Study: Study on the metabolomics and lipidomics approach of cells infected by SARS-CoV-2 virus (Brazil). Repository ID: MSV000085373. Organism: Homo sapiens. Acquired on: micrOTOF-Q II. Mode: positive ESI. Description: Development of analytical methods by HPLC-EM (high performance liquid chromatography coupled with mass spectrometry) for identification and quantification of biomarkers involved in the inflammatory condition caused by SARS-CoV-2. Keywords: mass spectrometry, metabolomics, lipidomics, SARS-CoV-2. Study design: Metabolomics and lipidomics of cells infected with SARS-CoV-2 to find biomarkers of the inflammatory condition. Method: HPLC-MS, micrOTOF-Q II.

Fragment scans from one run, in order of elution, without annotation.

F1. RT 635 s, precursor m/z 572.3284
124.995  496; 133.081  101; 265.184  85; 309.207  94; 327.310  99; 328.191  94; 330.882  87; 371.234  995; 372.228  528; 373.241  232; 553.385  103; 570.306  94; 570.447  241; 572.329  999

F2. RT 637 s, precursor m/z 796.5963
80.906  50; 98.981  53; 123.107  50; 125.001  114; 134.988  46; 184.074  187; 388.200  51; 498.386  46; 604.155  62; 737.459  61; 780.542  75; 781.525  60; 782.550  49; 796.604  999

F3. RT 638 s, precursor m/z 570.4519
124.996  89; 133.081  42; 283.164  63; 327.193  78; 328.198  30; 371.227  999; 372.231  79; 372.328  40; 373.236  48; 553.414  42

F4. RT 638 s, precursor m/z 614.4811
109.085  56; 281.057  47; 328.190  44; 357.076  38; 371.217  55; 389.837  45; 415.255  999; 416.243  150; 438.397  54; 477.339  44; 575.078  38; 595.482  40; 597.448  79; 614.486  595

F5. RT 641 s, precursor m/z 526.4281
124.996  49; 133.080  50; 177.107  55; 279.811  51; 283.169  85; 327.203  999; 328.188  141; 329.221  40; 369.197  41; 477.316  46; 479.041  49; 509.349  51; 524.383  145; 526.435  50

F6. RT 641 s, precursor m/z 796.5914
184.065  999; 519.359  376; 569.404  356; 611.633  366; 617.610  386; 737.451  663; 738.457  386; 739.456  614; 780.560  861; 782.545  604; 783.535  435; 786.615  445; 787.601  386; 794.009  445

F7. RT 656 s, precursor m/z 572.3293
98.978  122; 104.100  71; 105.105  79; 119.084  92; 125.002  104; 286.115  54; 287.102  71; 327.194  114; 371.229  223; 415.254  59; 463.242  69; 478.309  140; 543.017  84; 572.335  999

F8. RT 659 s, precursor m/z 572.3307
98.973  174; 124.997  290; 185.076  41; 283.175  52; 283.259  40; 286.111  106; 315.272  47; 371.216  154; 373.220  57; 433.277  44; 478.324  51; 533.194  44; 569.320  52; 572.335  999

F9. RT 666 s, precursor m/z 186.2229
100.001  61; 111.077  106; 130.156  999; 131.154  369; 149.017  84

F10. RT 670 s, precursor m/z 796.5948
98.979  300; 115.075  260; 125.006  333; 146.979  286; 184.076  999; 478.311  233; 615.456  233; 737.456  326; 738.480  500; 760.409  280; 760.566  313; 782.535  240; 787.564  353; 789.631  380

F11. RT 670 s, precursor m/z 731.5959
98.985  59; 104.106  86; 105.136  34; 124.997  591; 184.073  453; 318.105  37; 406.353  34; 589.537  68; 712.599  40; 713.566  66; 715.506  42; 728.516  68; 729.578  205; 731.596  999

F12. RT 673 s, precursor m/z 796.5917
104.102  132; 106.100  52; 124.992  97; 125.996  45; 184.086  71; 523.417  38; 640.325  37; 739.472  91; 740.458  55; 760.571  66; 779.620  39; 780.565  147; 782.530  45; 796.597  999

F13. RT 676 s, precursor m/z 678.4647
98.987  25; 104.102  33; 124.997  86; 184.071  41; 394.187  19; 659.423  21; 660.080  19; 660.471  33; 661.432  75; 663.420  37; 674.763  26; 675.416  27; 676.455  215; 678.468  999

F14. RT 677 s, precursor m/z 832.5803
124.988  209; 356.061  209; 358.078  151; 396.383  168; 431.082  116; 628.575  113; 632.990  119; 647.381  113; 650.979  122; 679.463  119; 772.806  134; 774.495  119; 788.677  151; 832.573  999

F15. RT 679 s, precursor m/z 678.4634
98.979  44; 109.111  22; 124.998  39; 184.080  34; 265.202  22; 344.914  22; 345.226  22; 644.459  27; 660.414  34; 661.419  109; 662.445  80; 675.433  26; 676.452  252; 678.468  999

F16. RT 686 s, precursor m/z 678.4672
99.002  33; 115.076  23; 124.999  168; 184.078  65; 308.291  22; 411.196  23; 412.198  35; 584.521  24; 593.381  24; 661.429  133; 662.434  60; 675.445  53; 676.450  219; 678.470  999

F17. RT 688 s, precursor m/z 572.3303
86.090  82; 98.978  156; 104.102  108; 105.104  108; 124.999  536; 126.002  98; 287.105  89; 354.237  72; 371.235  323; 372.229  196; 387.323  69; 454.385  74; 570.455  77; 572.332  999

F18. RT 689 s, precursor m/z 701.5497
98.979  109; 104.093  76; 124.994  284; 184.086  102; 300.049  75; 339.299  69; 364.260  97; 503.301  213; 683.529  152; 687.470  86; 689.440  68; 698.495  79; 699.450  77; 701.546  999

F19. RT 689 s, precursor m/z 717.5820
104.104  241; 124.996  623; 184.079  668; 284.256  179; 503.306  143; 577.519  461; 578.521  213; 630.394  115; 633.393  190; 699.435  455; 701.443  311; 714.484  307; 715.462  333; 717.584  999

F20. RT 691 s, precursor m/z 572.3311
86.087  36; 91.050  33; 98.979  37; 125.001  152; 133.093  49; 184.077  172; 185.077  39; 268.084  36; 283.203  30; 286.123  36; 371.228  39; 390.265  46; 570.344  41; 572.335  999

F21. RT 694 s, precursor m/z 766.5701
104.107  30; 124.996  38; 184.081  37; 341.299  40; 623.505  38; 624.514  29; 625.511  68; 626.517  34; 627.529  292; 628.539  123; 629.523  39; 763.593  88; 764.571  89; 766.566  999

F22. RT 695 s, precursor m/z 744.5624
86.092  61; 105.081  45; 111.126  46; 124.997  114; 184.076  138; 547.326  54; 603.535  999; 604.538  530; 604.746  48; 605.532  185; 647.440  43; 741.479  83; 742.508  487; 744.572  751

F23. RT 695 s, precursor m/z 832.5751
86.087  179; 124.875  183; 184.078  256; 267.000  187; 286.010  199; 299.057  439; 429.099  248; 431.084  171; 485.730  256; 503.096  211; 649.539  179; 678.453  195; 775.513  231; 832.570  999

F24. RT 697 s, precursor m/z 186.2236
112.744  130; 130.154  999; 130.509  95; 156.444  240; 157.949  70; 186.227  435

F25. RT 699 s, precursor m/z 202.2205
98.090  46; 100.109  749; 101.112  127; 142.156  999; 143.160  120

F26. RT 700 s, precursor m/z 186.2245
130.155  999; 131.159  119; 186.225  321

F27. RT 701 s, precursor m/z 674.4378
98.972  44; 124.999  272; 184.082  98; 354.117  50; 459.277  141; 460.274  64; 535.458  49; 613.336  116; 657.458  61; 659.420  166; 660.421  61; 661.425  205; 672.471  63; 674.439  999

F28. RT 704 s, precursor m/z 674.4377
125.004  111; 459.277  114; 535.415  53; 576.348  47; 589.394  49; 591.377  75; 592.375  59; 613.345  46; 657.433  71; 659.416  319; 660.401  79; 661.420  293; 672.467  115; 674.434  999

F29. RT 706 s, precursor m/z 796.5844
104.102  76; 124.992  77; 285.222  58; 406.291  66; 526.396  66; 612.937  60; 624.358  68; 654.472  84; 700.465  88; 702.480  70; 740.472  77; 779.545  81; 781.521  117; 796.592  999

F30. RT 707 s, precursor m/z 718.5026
104.101  129; 124.996  96; 184.074  190; 619.399  151; 631.411  76; 673.455  71; 699.466  89; 700.464  53; 701.472  286; 702.464  128; 703.458  91; 715.475  213; 716.480  558; 718.509  999

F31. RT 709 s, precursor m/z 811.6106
86.085  54; 104.120  73; 121.110  39; 124.994  123; 184.076  201; 186.053  42; 327.259  34; 423.282  50; 451.337  32; 572.323  48; 591.939  41; 593.374  35; 809.587  33; 811.612  999

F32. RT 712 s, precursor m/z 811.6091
98.984  40; 104.103  40; 109.099  47; 121.089  44; 124.999  90; 184.082  63; 264.269  40; 308.273  44; 410.198  53; 572.348  109; 671.543  39; 676.422  44; 758.599  49; 811.607  999

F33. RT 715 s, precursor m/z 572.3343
98.978  115; 104.108  48; 124.994  322; 125.085  78; 227.193  57; 299.154  153; 371.229  298; 425.337  81; 426.333  113; 552.459  52; 553.556  75; 556.455  57; 570.459  49; 572.327  999

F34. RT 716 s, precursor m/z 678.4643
109.093  36; 125.000  38; 342.743  52; 493.335  36; 631.396  37; 659.407  199; 660.433  145; 661.429  391; 661.697  44; 662.431  193; 663.448  63; 675.435  49; 676.455  288; 678.463  999

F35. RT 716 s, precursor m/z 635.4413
115.073  142; 184.075  156; 276.194  134; 291.220  189; 319.200  178; 377.244  170; 395.250  162; 493.326  148; 495.380  137; 573.351  181; 584.401  222; 598.457  203; 617.410  268; 619.380  999

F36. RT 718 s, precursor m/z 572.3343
104.099  133; 125.004  102; 173.164  64; 184.071  90; 278.226  67; 283.164  112; 299.153  94; 328.192  63; 371.225  350; 425.326  135; 512.237  75; 553.429  156; 554.442  63; 572.336  999

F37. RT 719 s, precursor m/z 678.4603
101.086  39; 104.096  41; 124.997  232; 313.726  75; 632.447  46; 659.424  151; 661.437  441; 662.443  103; 663.443  72; 664.457  69; 675.470  84; 676.453  369; 676.684  43; 678.468  999

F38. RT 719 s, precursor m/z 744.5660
124.997  194; 184.076  125; 496.346  118; 523.445  120; 547.343  163; 603.525  934; 604.531  631; 607.491  118; 711.828  118; 727.549  521; 727.736  180; 729.499  209; 741.494  122; 742.495  999

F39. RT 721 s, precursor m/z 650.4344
104.104  27; 111.112  18; 117.082  20; 125.004  57; 184.071  28; 273.206  17; 498.395  21; 630.670  17; 633.398  194; 633.564  26; 634.392  86; 635.408  29; 648.629  18; 650.437  999

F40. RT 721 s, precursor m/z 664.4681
117.087  226; 124.995  538; 278.285  470; 319.213  229; 349.266  223; 395.270  232; 528.364  320; 537.340  356; 593.389  238; 621.439  479; 648.419  567; 649.437  999; 650.430  323; 662.437  852

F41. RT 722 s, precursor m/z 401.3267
93.068  220; 100.100  210; 107.086  277; 111.114  669; 113.095  473; 127.111  215; 277.221  593; 278.213  459; 295.219  999; 299.161  315; 336.297  205; 365.318  392; 366.305  354; 399.309  253

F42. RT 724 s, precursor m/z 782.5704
98.974  241; 124.845  142; 124.912  71; 209.058  92; 280.870  198; 380.147  142; 529.395  326; 629.749  149; 768.513  198; 778.971  113; 780.597  149; 782.580  999

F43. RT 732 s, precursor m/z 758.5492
125.001  392; 184.067  999; 195.042  92; 329.759  96; 359.017  166; 362.032  152; 467.362  122; 479.350  96; 604.565  163; 714.347  100; 754.290  126; 755.733  118; 756.513  148; 756.751  133

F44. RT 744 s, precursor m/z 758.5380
95.090  213; 98.985  335; 104.110  682; 125.004  384; 184.085  999; 186.080  305; 496.344  262; 575.480  207; 657.368  384; 659.381  213; 670.432  317; 724.576  201; 754.729  225; 756.586  232

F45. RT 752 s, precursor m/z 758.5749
124.995  43; 184.135  28; 269.761  32; 281.054  23; 422.173  26; 480.662  27; 614.652  33; 661.397  21; 716.476  34; 734.648  25; 740.475  23; 740.681  29; 756.564  22; 758.566  999

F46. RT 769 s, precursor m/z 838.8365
158.957  67; 294.930  98; 362.928  131; 430.913  999; 431.078  84; 431.913  322; 432.919  134; 552.007  53; 566.878  38

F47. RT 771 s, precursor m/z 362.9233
98.090  170; 158.966  999; 268.928  238; 344.215  299

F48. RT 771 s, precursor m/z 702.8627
158.963  107; 294.938  173; 362.926  75; 430.913  999; 431.919  88

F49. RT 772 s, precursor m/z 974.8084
405.731  30; 430.916  999; 431.914  307; 432.913  107; 438.849  30; 519.818  32; 566.893  30; 567.894  34; 569.044  33; 702.870  92; 703.837  30; 704.889  87; 840.837  34

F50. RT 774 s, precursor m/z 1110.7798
158.966  58; 294.936  73; 430.911  999; 431.921  67; 566.887  382; 567.878  42; 702.860  316; 838.831  508; 839.834  70; 974.809  35

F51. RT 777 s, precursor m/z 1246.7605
158.966  109; 294.934  52; 430.914  999; 431.912  163; 566.885  49; 702.866  343; 838.841  269; 839.829  40; 974.815  468; 975.822  96; 1110.811  40; 1246.764  46

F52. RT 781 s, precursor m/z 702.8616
158.963  117; 294.935  107; 430.916  999; 431.917  89

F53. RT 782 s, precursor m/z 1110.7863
158.962  161; 294.936  46; 430.915  999; 431.919  99; 566.885  290; 702.866  178; 703.860  35; 838.837  500; 839.839  49; 974.804  43

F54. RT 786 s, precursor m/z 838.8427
158.965  112; 294.938  36; 430.913  999; 431.918  234; 432.914  58; 566.890  61

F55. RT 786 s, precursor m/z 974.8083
158.961  42; 430.916  999; 431.919  292; 432.919  117; 566.892  77; 702.869  58; 838.852  39

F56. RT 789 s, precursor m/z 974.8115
158.963  35; 430.913  999; 431.917  202; 432.914  129; 566.883  78; 567.909  45; 702.871  75

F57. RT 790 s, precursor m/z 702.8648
158.964  132; 294.936  118; 430.912  999; 431.919  66

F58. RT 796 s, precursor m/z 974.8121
158.955  50; 430.910  999; 431.917  176; 432.911  72; 566.895  127; 567.871  33; 702.885  80; 703.863  59

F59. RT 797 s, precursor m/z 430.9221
158.965  999; 176.969  51; 294.930  104; 295.172  53; 362.242  169

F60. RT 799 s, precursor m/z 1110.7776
158.965  104; 430.914  999; 431.918  56; 566.889  350; 567.899  36; 702.869  239; 838.831  482; 839.851  66; 974.812  59
